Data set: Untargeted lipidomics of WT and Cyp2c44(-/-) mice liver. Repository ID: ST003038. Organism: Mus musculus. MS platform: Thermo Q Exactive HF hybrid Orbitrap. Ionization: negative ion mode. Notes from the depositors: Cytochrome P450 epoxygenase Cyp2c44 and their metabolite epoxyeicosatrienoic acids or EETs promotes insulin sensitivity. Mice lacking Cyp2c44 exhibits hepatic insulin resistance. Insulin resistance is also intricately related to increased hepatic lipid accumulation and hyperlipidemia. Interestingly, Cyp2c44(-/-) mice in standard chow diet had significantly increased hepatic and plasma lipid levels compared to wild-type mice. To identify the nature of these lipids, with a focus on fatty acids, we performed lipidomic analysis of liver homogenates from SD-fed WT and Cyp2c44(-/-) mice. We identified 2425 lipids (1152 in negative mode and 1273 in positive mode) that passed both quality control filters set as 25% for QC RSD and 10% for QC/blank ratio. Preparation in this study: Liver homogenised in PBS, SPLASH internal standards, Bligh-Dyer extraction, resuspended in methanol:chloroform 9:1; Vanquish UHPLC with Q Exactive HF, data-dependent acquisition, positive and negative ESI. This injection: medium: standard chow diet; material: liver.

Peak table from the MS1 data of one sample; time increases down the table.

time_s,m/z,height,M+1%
438,918.541,4.5e5,41
438,581.515,3.5e5,-
438,229.145,1.5e5,-
438,277.218,1.1e5,-
439,864.542,7.7e5,-
439,945.489,2.4e5,-
439,878.578,2.3e5,-
439,908.568,2.2e5,-
439,681.495,1.8e5,-
440,948.619,1.1e6,57
440,212.979,6.6e5,-
440,451.416,5.1e5,-
440,595.531,3.1e5,41
440,906.609,2.3e5,-
440,697.419,1.7e5,-
440,453.432,1.7e5,-
440,912.598,1.2e5,-
442,582.414,1.5e6,33
442,579.361,1.5e6,37
442,606.380,7.4e5,-
442,846.552,5.1e5,-
442,610.409,4.1e5,-
442,608.431,3.5e5,44
442,464.351,3.3e5,-
442,853.505,3.1e5,-
442,890.556,2.8e5,62
442,715.428,2.7e5,-
442,932.625,2.0e5,-
442,861.516,1.8e5,-
442,942.572,1.5e5,-
443,369.174,1.3e6,26
443,533.458,8.4e5,31
443,481.427,6.6e5,36
443,665.463,1.7e5,-
443,586.414,1.6e5,-
443,315.255,1.3e5,-
443,691.479,9.6e4,-
444,216.377,1.3e6,18
444,521.458,1.3e6,30
444,933.491,1.2e6,61
444,1409.895,1.2e6,84
444,216.383,8.3e5,-
444,216.627,7.1e5,-
444,627.405,5.8e5,-
444,269.249,5.6e5,-
444,216.634,4.6e5,-
444,518.361,2.7e5,-
444,867.608,2.0e5,-
444,564.508,1.7e5,-
444,300.960,1.6e5,-
445,508.356,1.2e6,33
445,816.541,1.1e6,55
445,601.389,5.6e5,-
445,618.441,4.2e5,-
445,333.281,3.4e5,-
445,395.190,2.6e5,-
446,602.446,1.0e6,-
446,465.341,7.7e5,29
446,776.488,7.4e5,47
446,840.541,6.3e5,46
446,443.248,5.5e5,-
446,295.265,5.1e5,-
446,746.499,5.0e5,49
446,750.535,4.0e5,-
446,873.513,2.5e5,-
446,554.361,1.8e5,-
446,341.270,1.1e5,-
447,852.484,1.3e6,61
447,539.469,7.9e5,32
447,802.502,5.5e5,46
447,884.566,4.9e5,48
447,520.378,4.3e5,-
447,772.514,3.8e5,-
447,489.254,3.7e5,-
447,911.587,1.2e5,-
449,493.336,8.9e5,38
449,925.520,4.8e5,52
449,463.417,4.8e5,-
449,641.421,4.5e5,-
449,586.470,2.4e5,-
449,655.398,1.8e5,-
449,848.508,1.7e5,-
449,425.364,1.4e5,-
450,844.571,1.3e6,50
450,355.286,4.6e5,-
450,547.474,3.2e5,-
450,771.503,2.6e5,-
450,682.423,2.3e5,-
451,830.521,6.8e5,44
451,936.620,5.6e5,54
451,467.448,4.8e5,-
451,786.509,4.7e5,50
451,962.635,4.4e5,-
451,774.530,2.5e5,-
451,728.488,2.1e5,-
451,904.597,1.6e5,-
451,773.521,1.6e5,-
451,223.134,1.3e5,-
451,870.583,1.2e5,-
452,553.485,1.1e6,39
